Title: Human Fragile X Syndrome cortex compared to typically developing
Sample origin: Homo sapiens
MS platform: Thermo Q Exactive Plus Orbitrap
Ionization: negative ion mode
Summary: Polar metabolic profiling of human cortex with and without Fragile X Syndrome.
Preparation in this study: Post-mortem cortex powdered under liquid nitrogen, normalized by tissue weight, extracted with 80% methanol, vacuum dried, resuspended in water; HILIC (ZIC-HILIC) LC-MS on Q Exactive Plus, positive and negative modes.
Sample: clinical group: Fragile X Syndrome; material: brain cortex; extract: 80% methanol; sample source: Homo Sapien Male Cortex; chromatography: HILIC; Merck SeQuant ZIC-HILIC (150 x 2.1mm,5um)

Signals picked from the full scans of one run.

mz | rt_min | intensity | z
133.040 | 5.20 | 4.9e4 | -
201.088 | 5.20 | 4.9e4 | -
254.990 | 5.20 | 3.7e4 | -
105.045 | 5.23 | 2.1e5 | -
148.051 | 5.23 | 1.9e5 | -
187.032 | 5.23 | 1.6e5 | -
186.078 | 5.23 | 1.6e5 | -
122.035 | 5.23 | 1.4e5 | -
75.007 | 5.23 | 9.9e4 | -
138.066 | 5.23 | 9.5e4 | -
294.049 | 5.23 | 5.9e4 | -
229.083 | 5.23 | 5.9e4 | -
467.047 | 5.23 | 5.5e4 | -
133.015 | 5.23 | 4.1e4 | -
309.017 | 5.23 | 3.8e4 | -
190.064 | 5.23 | 3.5e4 | -
258.085 | 5.23 | 3.4e4 | -
504.140 | 5.23 | 4.1e4 | 1
451.073 | 5.25 | 2.6e5 | -
309.026 | 5.25 | 2.2e5 | 1
350.109 | 5.25 | 2.2e5 | 1
223.028 | 5.25 | 1.3e5 | -
251.104 | 5.25 | 1.0e5 | -
280.102 | 5.25 | 4.9e4 | -
275.082 | 5.25 | 4.4e4 | -
429.078 | 5.25 | 4.3e4 | 1
337.016 | 5.25 | 3.4e4 | -
258.056 | 5.25 | 7.6e4 | -
346.119 | 5.27 | 1.9e5 | 1
609.094 | 5.27 | 8.2e4 | -
300.040 | 5.27 | 7.8e4 | -
204.106 | 5.27 | 6.6e4 | -
220.146 | 5.27 | 5.3e4 | -
262.087 | 5.27 | 3.3e4 | -
281.126 | 5.28 | 3.2e5 | 1
154.086 | 5.30 | 6.5e4 | -
337.044 | 5.30 | 5.5e4 | -
445.056 | 5.30 | 5.0e4 | -
175.115 | 5.30 | 4.8e4 | -
446.953 | 5.30 | 4.8e4 | -
